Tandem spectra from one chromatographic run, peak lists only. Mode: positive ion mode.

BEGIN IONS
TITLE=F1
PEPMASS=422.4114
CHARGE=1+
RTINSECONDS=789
404.3028 999
405.2455 220
362.2606 114
363.2699 99
386.2854 86
387.2598 62
376.3639 53
123.1012 51
334.3282 47
END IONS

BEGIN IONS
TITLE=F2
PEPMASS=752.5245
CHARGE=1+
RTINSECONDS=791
183.9872 999
632.3925 105
734.5964 104
692.4235 95
733.5431 62
396.3147 40
END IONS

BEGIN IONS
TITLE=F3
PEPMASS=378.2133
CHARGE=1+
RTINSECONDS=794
360.2402 999
361.3676 191
318.2688 144
123.0840 105
264.3327 66
320.1735 64
290.1252 51
265.0783 49
125.1302 47
279.1753 46
304.2885 46
157.1181 45
342.2908 44
222.2643 42
113.1259 42
205.1115 42
101.1139 40
END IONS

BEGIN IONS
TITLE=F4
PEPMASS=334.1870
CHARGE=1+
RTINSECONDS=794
316.2669 999
317.2316 298
101.1139 222
274.2228 139
149.0565 136
155.1342 132
264.3045 129
292.0583 128
115.1123 124
306.2843 117
167.1330 114
171.0852 101
204.1980 97
169.1654 89
275.1394 73
298.2621 70
220.2263 70
236.0846 68
187.1228 68
288.2800 65
137.1746 64
299.1675 57
238.2217 54
278.2729 50
121.1336 48
262.1413 47
180.1806 45
289.1415 44
162.0715 43
256.2392 41
161.1296 41
223.1194 40
246.2581 40
END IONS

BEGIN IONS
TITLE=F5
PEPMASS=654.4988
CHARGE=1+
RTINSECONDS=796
184.0742 999
185.0778 292
186.0786 164
END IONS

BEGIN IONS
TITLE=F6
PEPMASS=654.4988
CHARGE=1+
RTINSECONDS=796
184.0351 999
513.4084 536
185.0560 358
186.0958 140
636.5658 114
END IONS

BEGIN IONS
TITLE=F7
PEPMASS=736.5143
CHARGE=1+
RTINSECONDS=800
184.0227 999
718.5560 281
717.5740 152
719.4943 142
676.5147 89
675.5754 63
700.5538 51
701.5652 42
END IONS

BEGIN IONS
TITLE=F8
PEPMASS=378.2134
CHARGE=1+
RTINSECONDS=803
360.2844 999
318.1804 263
361.2287 256
342.3257 144
332.3211 122
350.3969 103
99.1033 89
115.1212 88
336.2277 81
123.1231 78
290.2500 76
334.2029 69
320.2542 64
333.0726 63
248.1688 60
300.2381 59
304.1161 55
265.1915 50
101.0624 49
288.2218 49
315.2218 45
321.3043 43
174.1475 43
264.1204 43
307.3220 43
222.2373 42
165.0788 42
177.1833 40
183.1205 40
END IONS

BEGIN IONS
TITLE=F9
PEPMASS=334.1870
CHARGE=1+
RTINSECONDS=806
316.1810 999
317.1219 290
97.0463 164
274.1614 154
111.1413 133
171.1126 130
299.2409 125
149.0649 114
270.8922 104
113.1368 91
169.0376 89
115.1222 88
167.0786 82
123.1214 80
204.1783 72
137.1520 67
276.2005 65
275.1082 60
236.0311 60
292.1830 58
246.1589 57
179.1424 55
278.2561 55
264.2965 54
290.2330 54
288.0832 53
131.0827 49
298.2826 47
155.0929 47
306.2509 44
162.1184 42
267.1907 41
END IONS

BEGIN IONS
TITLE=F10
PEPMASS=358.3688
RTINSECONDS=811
341.1888 999
340.2908 851
313.1677 317
321.2989 232
298.2461 182
297.3261 181
323.2046 130
326.2265 117
295.2132 104
270.2663 94
312.2354 91
287.2289 88
123.1277 84
209.1209 67
286.2009 63
300.2222 61
283.2395 59
226.0563 58
284.2160 57
152.0625 55
322.3314 55
299.1650 53
267.2035 53
109.1158 53
208.1404 51
230.2175 50
260.1958 50
227.1225 49
181.1257 49
179.1762 47
125.1578 46
197.1251 46
193.1560 46
281.1624 45
170.0925 43
139.1043 43
END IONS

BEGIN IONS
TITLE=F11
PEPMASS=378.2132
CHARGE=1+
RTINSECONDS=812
360.2416 999
361.2759 206
318.2168 173
333.3786 117
290.2503 97
97.1328 96
359.2669 95
99.0919 85
141.0955 84
332.3456 74
206.2321 72
342.2920 72
248.1692 69
123.0303 66
111.1495 62
336.2635 60
301.2359 58
321.1582 55
369.0075 55
343.1747 54
334.2887 52
101.1247 51
115.1304 49
303.2994 49
304.2078 48
344.3500 46
208.1825 45
265.1275 44
139.0715 44
348.4124 44
315.2334 41
END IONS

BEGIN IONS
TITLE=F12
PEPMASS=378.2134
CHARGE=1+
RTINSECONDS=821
360.2973 999
361.2044 254
318.2323 182
342.3671 154
123.1450 145
290.2505 124
320.2482 116
336.2241 111
97.0656 107
359.4007 102
350.3396 94
114.9433 92
137.0172 64
332.3601 62
95.0832 62
282.2283 60
314.0747 58
276.2590 53
208.1454 51
343.2587 51
141.1129 48
258.2454 47
183.2021 47
300.1092 45
264.2851 44
248.1323 44
139.1186 42
260.2964 41
END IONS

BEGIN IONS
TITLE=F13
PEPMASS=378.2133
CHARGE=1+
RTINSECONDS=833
360.2499 999
361.2888 165
318.3421 121
342.3142 100
123.0330 96
332.3387 87
248.1825 81
113.1188 71
304.1835 70
336.2745 66
238.2510 61
320.3372 61
266.3093 60
163.9662 59
183.1234 57
99.1058 51
265.1984 51
139.1371 50
231.2275 48
369.1534 48
109.1400 45
179.1968 43
123.9786 40
151.1111 40
END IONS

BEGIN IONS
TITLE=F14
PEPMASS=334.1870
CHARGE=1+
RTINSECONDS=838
316.2206 999
317.2104 314
101.0789 214
274.2624 213
113.0594 184
149.0807 173
169.1257 162
109.0564 150
276.2763 143
292.2212 143
171.1596 129
123.0427 120
115.1115 118
306.3155 118
298.2159 80
315.1900 77
151.1172 76
111.1430 72
99.0771 72
137.0577 70
260.2263 70
204.2091 68
194.1824 67
288.2623 66
289.2405 65
256.3228 65
258.1252 64
189.1965 62
299.0802 61
290.2250 61
220.1360 61
192.1546 58
183.1119 58
207.2455 57
246.1762 57
236.1431 57
END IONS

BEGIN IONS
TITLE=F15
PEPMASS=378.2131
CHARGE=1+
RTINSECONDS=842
360.2791 999
361.2863 194
318.2567 154
97.1204 86
336.1448 83
342.1539 80
141.0639 77
320.1420 73
99.0542 71
332.1046 65
208.1993 57
123.0244 53
290.3157 49
101.0469 49
266.3243 48
181.1935 47
315.0035 47
346.3210 46
333.1911 43
END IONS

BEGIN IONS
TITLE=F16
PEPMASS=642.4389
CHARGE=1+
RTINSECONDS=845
624.5553 999
625.4539 854
623.7621 241
584.5218 126
606.4703 117
582.5057 104
554.4399 82
614.5663 79
598.6154 79
596.3892 72
580.6532 60
366.3041 56
600.6699 55
512.2457 50
581.8546 47
579.5356 45
570.5118 41
END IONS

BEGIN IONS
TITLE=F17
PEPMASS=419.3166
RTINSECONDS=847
149.0237 999
419.3217 883
109.1016 347
123.0811 298
123.1173 243
363.1703 176
401.3064 152
151.1486 144
121.1015 136
401.3451 126
197.0790 124
95.0857 119
137.1329 118
363.1360 114
165.1644 99
307.1100 98
97.1015 97
123.0415 93
125.0965 91
167.0344 91
177.1274 84
331.2976 80
139.0760 56
97.0654 55
119.0852 54
137.0962 54
163.1487 52
255.1215 52
153.0911 51
94.0401 50
237.1847 49
135.1171 49
155.1070 48
137.0581 47
113.0594 45
215.1069 44
END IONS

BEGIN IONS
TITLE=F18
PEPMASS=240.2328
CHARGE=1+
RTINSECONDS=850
222.0983 999
223.2127 643
100.1178 557
180.1702 385
150.1531 323
207.2479 214
194.1945 209
154.1680 202
141.1799 181
155.1350 173
152.1736 168
206.1780 164
164.1564 148
183.0748 139
136.1613 131
208.1461 121
212.1371 94
182.2348 94
181.1686 90
166.1254 87
123.0948 86
113.1192 75
204.2496 62
137.0777 61
165.1397 61
128.0499 46
142.1029 42
END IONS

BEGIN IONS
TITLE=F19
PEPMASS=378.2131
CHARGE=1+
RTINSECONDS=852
360.2551 999
318.3244 209
361.2230 174
332.2053 134
290.1937 134
123.0234 116
99.1154 99
336.3084 99
350.4091 95
320.2341 84
248.1148 80
113.0896 76
342.2883 74
183.1518 70
109.0757 70
319.2462 63
210.1421 63
138.0417 51
149.1632 50
179.1678 49
304.2686 48
224.1261 47
333.2657 47
321.3061 44
207.2035 42
223.2372 42
111.0458 42
334.3106 41
END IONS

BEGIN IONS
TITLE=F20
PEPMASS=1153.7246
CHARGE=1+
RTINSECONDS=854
1093.8607 999
1136.1049 885
1098.1375 758
1117.6720 716
1053.8730 597
865.8639 593
1135.2953 529
1092.0319 522
661.4298 404
609.5137 399
1136.9827 389
495.2666 385
790.4290 385
689.5834 360
669.4587 343
673.6705 313
853.2379 306
879.6587 301
791.7996 296
868.7410 291
605.5602 286
927.5975 286
352.0027 281
844.9601 280
871.4891 279
504.4496 276
878.1362 269
743.7575 263
873.6841 257
565.3395 254
886.6276 250
1021.8451 249
850.3813 244
909.7990 243
823.9253 241
393.1514 240
END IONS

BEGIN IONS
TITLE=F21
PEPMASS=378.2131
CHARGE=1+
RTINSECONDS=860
360.3418 999
318.2602 153
336.3284 133
361.2535 132
342.2847 90
123.1002 90
332.2381 81
320.2721 74
141.0806 69
113.0778 58
290.1825 56
111.0445 55
137.1524 53
125.1216 49
97.0509 46
248.2022 43
95.0794 41
END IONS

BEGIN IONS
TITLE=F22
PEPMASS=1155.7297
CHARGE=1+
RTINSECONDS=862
1137.7228 999
1095.7921 359
1135.3798 233
925.8943 227
611.5363 204
625.3964 196
1096.9130 195
1093.5354 189
1111.7659 181
818.5212 157
897.6230 151
893.6812 132
1067.6638 122
1120.0845 116
728.6434 110
652.5653 101
919.0035 100
958.6556 97
799.5428 95
855.1273 94
853.7936 90
763.2465 87
868.4312 87
1065.7908 87
1083.6288 86
519.2859 84
953.7844 82
689.3475 82
598.5119 82
702.8981 81
787.7382 78
517.9105 76
528.4856 76
891.4919 76
745.1151 74
1039.2435 74
END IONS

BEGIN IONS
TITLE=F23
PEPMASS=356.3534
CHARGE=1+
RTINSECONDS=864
338.2679 999
356.3573 539
339.1823 359
268.0634 301
296.1789 230
310.1979 209
314.2347 179
311.1873 178
269.0025 176
266.9207 162
320.2567 141
298.2792 101
337.2348 86
282.2349 84
294.2799 70
278.3014 68
297.2059 61
283.2845 60
238.1083 58
299.7577 58
281.1114 58
250.2115 54
212.0947 52
269.9808 51
123.0753 48
256.0783 46
209.0798 45
293.2179 45
224.2119 41
210.1066 40
END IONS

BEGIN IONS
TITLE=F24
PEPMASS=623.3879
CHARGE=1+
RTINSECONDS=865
511.2626 999
455.1999 527
567.3253 262
184.0741 222
399.1369 74
END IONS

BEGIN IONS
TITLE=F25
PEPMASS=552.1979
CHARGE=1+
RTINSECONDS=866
534.4104 999
533.4345 836
371.0487 385
507.4920 262
535.3860 252
495.3586 213
444.9889 189
491.3984 188
492.4275 177
516.4496 156
496.3882 149
515.4247 134
506.5483 126
489.4084 120
239.2338 83
422.3707 79
505.5952 73
517.4661 71
379.3004 68
508.4889 64
463.4690 61
123.1443 60
490.4131 59
518.5632 58
238.1593 58
477.5200 57
487.5529 52
420.2224 52
493.3654 52
464.4141 50
421.3324 48
180.9930 48
498.4185 47
407.4267 45
437.3301 45
488.4994 45
END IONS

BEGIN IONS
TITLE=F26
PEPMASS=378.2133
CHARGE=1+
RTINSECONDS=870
360.2094 999
361.1851 175
318.2691 154
123.0423 108
342.1661 104
336.3115 75
315.2278 65
332.2622 59
97.0706 59
113.0665 58
95.0637 56
125.0974 54
139.1534 54
115.0872 53
263.2468 51
109.1118 51
157.1158 47
220.2283 45
141.1357 44
266.2151 42
334.3052 42
142.0663 41
273.1357 40
END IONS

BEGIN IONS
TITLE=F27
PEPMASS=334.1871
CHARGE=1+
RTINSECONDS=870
316.2214 999
317.2122 318
112.9520 187
97.0642 181
123.1121 147
115.0670 145
274.2063 135
306.2034 134
169.0571 113
101.0937 109
109.1048 99
298.2693 89
137.1655 89
299.0486 87
111.0990 82
125.1096 82
276.1488 81
171.1263 81
167.1225 80
149.0399 76
235.2527 74
155.0910 74
180.1121 71
271.2639 70
210.0887 66
292.2253 63
288.1401 58
246.1382 57
99.0914 50
140.9562 48
258.3130 48
164.0415 47
267.1601 46
290.2198 43
204.1494 42
213.1205 41
END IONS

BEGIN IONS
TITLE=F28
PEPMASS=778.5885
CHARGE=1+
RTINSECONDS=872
184.0081 999
185.0141 243
760.6339 194
186.0251 124
718.5722 46
END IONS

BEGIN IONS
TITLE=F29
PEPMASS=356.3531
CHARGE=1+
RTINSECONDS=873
338.1916 999
356.3485 503
339.2052 304
296.1944 200
311.1577 125
310.1957 114
321.1934 105
314.3523 94
298.1989 85
268.0950 84
278.2641 81
320.2318 74
324.2027 73
123.0445 61
322.2392 59
236.2209 58
282.0950 55
250.1994 46
277.2040 45
226.1028 43
155.0899 42
END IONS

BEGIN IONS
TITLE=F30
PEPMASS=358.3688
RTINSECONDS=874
358.3691 999
357.3570 234
358.2569 38
358.4038 14
358.4337 10
358.1969 5
END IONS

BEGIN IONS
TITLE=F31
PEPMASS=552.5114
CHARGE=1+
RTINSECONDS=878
311.2356 999
283.2174 962
240.2176 323
268.2301 268
534.4576 179
271.2439 133
299.2214 126
535.4569 86
496.2679 40
507.4496 40
END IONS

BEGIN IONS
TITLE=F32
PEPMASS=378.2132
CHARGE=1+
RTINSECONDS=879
360.3075 999
318.2674 207
361.2114 192
123.0536 185
350.3198 105
113.1226 104
315.2134 85
290.3620 84
336.3579 82
332.2738 74
109.1335 71
343.3505 71
248.2327 66
319.1332 64
137.1663 63
320.2684 57
333.2856 56
302.3237 49
210.2173 49
334.3844 48
169.1959 47
110.9591 47
240.1688 46
159.2005 46
152.1974 45
183.1115 45
192.1845 44
317.2730 43
306.1444 42
268.2217 41
163.1624 41
276.2331 41
END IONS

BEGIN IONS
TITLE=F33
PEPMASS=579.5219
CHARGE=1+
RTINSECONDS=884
521.5222 999
503.5279 254
561.4946 231
520.8375 176
560.4956 102
519.4650 88
502.8887 61
543.5406 53
END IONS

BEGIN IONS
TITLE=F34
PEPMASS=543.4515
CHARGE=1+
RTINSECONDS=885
525.4528 999
344.2549 690
316.2104 660
483.3422 194
526.4819 180
317.2039 104
485.4842 97
507.4669 90
515.5856 89
524.4289 86
480.3587 81
469.3662 71
345.4265 66
411.2961 63
497.4237 63
455.3654 57
498.3340 47
181.0808 47
499.4513 46
487.4520 44
482.4083 41
122.8762 40
END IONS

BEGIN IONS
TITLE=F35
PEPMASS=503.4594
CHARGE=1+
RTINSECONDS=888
321.2811 999
293.2440 866
485.3885 115
486.3665 97
END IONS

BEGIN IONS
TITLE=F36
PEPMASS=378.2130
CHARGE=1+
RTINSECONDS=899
360.3052 999
342.3411 125
320.3079 105
361.2336 101
319.3863 92
123.1515 87
164.1859 68
98.9404 62
290.0334 61
334.3482 54
321.2920 50
139.0902 49
141.1109 49
265.1100 47
219.1845 46
193.1221 44
343.3000 43
206.2419 43
248.1913 42
152.1198 41
276.3075 41
150.1063 40
END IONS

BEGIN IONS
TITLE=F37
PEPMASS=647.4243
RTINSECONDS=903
479.2399 999
535.2639 820
591.4287 797
629.6010 462
423.1610 277
628.7380 185
590.8029 119
587.4860 110
379.3233 76
611.5615 67
630.6044 64
559.5876 54
585.5869 51
589.5115 45
END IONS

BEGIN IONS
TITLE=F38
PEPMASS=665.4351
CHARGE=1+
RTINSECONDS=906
647.4418 999
609.3104 637
591.3828 122
184.0287 82
553.3257 67
END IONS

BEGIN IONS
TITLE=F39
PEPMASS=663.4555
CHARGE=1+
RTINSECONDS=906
184.0740 999
496.2712 268
552.3342 253
495.2678 106
608.3979 84
551.3314 53
END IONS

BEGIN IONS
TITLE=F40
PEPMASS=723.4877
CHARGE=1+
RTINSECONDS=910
705.5191 999
706.4556 714
704.7228 365
663.4727 81
662.5958 58
661.5602 55
364.3232 55
687.4968 55
677.6418 51
647.5847 48
649.2952 46
688.6074 45
659.6786 45
660.6456 44
664.5894 43
582.6156 42
625.5204 42
646.7311 41
END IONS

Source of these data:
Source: Homo sapiens
MS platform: LTQ Orbitrap Velos
Preparation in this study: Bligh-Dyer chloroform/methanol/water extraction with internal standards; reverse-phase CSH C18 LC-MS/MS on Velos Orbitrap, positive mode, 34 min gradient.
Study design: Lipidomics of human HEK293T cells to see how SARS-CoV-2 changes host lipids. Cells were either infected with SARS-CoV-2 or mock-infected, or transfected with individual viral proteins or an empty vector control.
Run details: strain: HEK293T-ACE2; treatment: SARS-CoV-2 infection (USA-WA1/2020); time: 24 h; material: cells
Title: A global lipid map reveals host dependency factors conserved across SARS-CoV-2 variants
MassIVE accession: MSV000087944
